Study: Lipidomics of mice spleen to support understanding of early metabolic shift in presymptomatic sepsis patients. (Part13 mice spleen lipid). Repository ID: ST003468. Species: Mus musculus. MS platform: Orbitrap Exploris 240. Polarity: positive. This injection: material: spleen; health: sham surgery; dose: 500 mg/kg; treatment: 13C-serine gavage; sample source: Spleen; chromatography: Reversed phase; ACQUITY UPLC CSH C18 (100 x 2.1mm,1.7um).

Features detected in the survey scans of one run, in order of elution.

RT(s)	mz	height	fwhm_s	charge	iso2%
548	803.549	3.3e5	10	-	-
548	227.452	3.0e5	7	-	-
549	824.542	1.1e6	11	-	-
549	1146.329	7.8e5	5	2	-
549	386.762	7.0e5	10	2	-
549	1120.322	7.0e5	6	1	-
549	1490.115	6.5e5	5	1	-
549	918.524	5.4e5	11	1	-
549	886.511	5.3e5	12	1	-
549	1480.122	3.5e5	5	-	-
549	854.516	3.1e5	12	-	-
549	203.086	1.1e6	10	-	-
549	754.046	1.1e6	8	2	-
549	1112.338	6.5e5	8	2	-
549	1128.814	5.1e5	6	2	-
549	761.533	4.3e5	7	-	-
549	739.587	4.0e5	9	-	-
549	1154.815	3.9e5	8	2	-
549	791.054	3.9e5	5	-	-
549	961.528	3.6e5	9	-	-
549	227.450	3.1e5	10	-	-
550	745.558	1.2e6	8	2	-
550	890.530	8.0e5	10	-	-
550	793.624	4.1e5	13	-	-
550	451.741	3.3e5	10	-	-
550	732.548	2.4e5	13	-	-
551	757.052	1.3e6	9	-	-
551	768.552	9.1e5	10	-	-
551	1120.825	7.7e5	6	2	-
551	825.544	6.2e5	10	-	-
551	788.038	5.9e5	10	-	-
551	438.379	3.0e5	19	-	-
551	818.523	1.4e6	11	-	-
551	814.512	4.8e5	9	-	-
551	894.550	3.2e5	9	-	-
551	862.554	3.2e5	7	-	-
551	1123.834	2.8e5	5	-	-
552	837.617	1.8e6	18	1	19
552	792.588	5.9e5	10	-	-
552	948.480	3.0e5	9	-	-
552	331.248	1.9e5	14	-	-
553	490.425	1.4e6	8	1	-
553	822.626	5.8e5	7	-	-
553	596.243	2.7e5	7	-	-
553	858.600	2.4e5	6	-	-
554	546.488	8.3e5	8	1	-
554	473.399	7.2e5	8	1	-
554	532.473	4.2e5	6	-	-
554	863.557	2.3e5	3	-	-
554	835.512	2.2e5	6	-	-
555	518.457	5.8e5	9	1	-
555	595.246	4.5e5	7	-	-
555	594.242	7.1e5	9	-	-
555	894.184	4.0e5	9	1	-
555	777.234	1.7e5	16	-	-
559	1194.817	8.9e5	10	1	40
559	563.467	2.0e5	7	-	-
559	1236.854	2.7e5	6	1	31
559	1250.883	1.7e5	7	-	-
560	1215.746	7.1e5	8	1	47
560	1222.848	4.3e5	10	1	-
560	1199.771	2.9e5	9	1	-
560	821.205	1.8e5	9	1	-
560	820.203	1.7e5	8	-	-
561	776.559	1.3e6	18	1	-
561	748.530	1.6e5	16	-	-
563	760.443	2.1e5	7	-	-
563	760.238	6.6e5	12	1	65
564	916.548	4.7e5	11	-	-
564	944.541	3.5e5	9	1	-
564	783.067	2.9e5	9	-	-
564	700.528	1.8e6	11	1	-
564	764.598	9.6e5	14	1	-
564	706.574	7.7e5	11	1	-
564	835.222	7.1e5	9	1	40
564	819.637	2.6e5	13	-	-
564	974.497	2.1e5	14	-	-
564	980.516	1.6e5	8	-	-
565	798.541	1.9e6	11	1	19
565	867.543	3.1e5	9	1	-
566	726.543	2.0e6	11	1	12
566	844.537	9.3e5	14	1	23
566	834.219	7.5e5	10	-	-
566	840.527	2.7e5	12	-	-
566	917.551	2.0e5	14	1	-
566	716.526	2.0e5	5	-	-
566	850.557	4.7e5	14	1	-
566	912.527	3.8e5	13	1	-
566	779.561	3.6e5	11	2	-
566	833.672	3.3e5	11	1	-
566	818.640	2.9e5	13	-	-
566	1161.233	2.7e5	11	-	-
566	813.550	1.9e5	11	2	-
567	880.533	2.2e5	14	1	-
567	1163.234	2.1e5	11	-	-
567	936.567	1.6e5	23	-	-
568	399.770	4.6e5	11	2	-
568	771.573	2.7e5	7	2	-
568	760.676	1.3e6	14	1	-
568	760.513	1.0e6	11	1	-
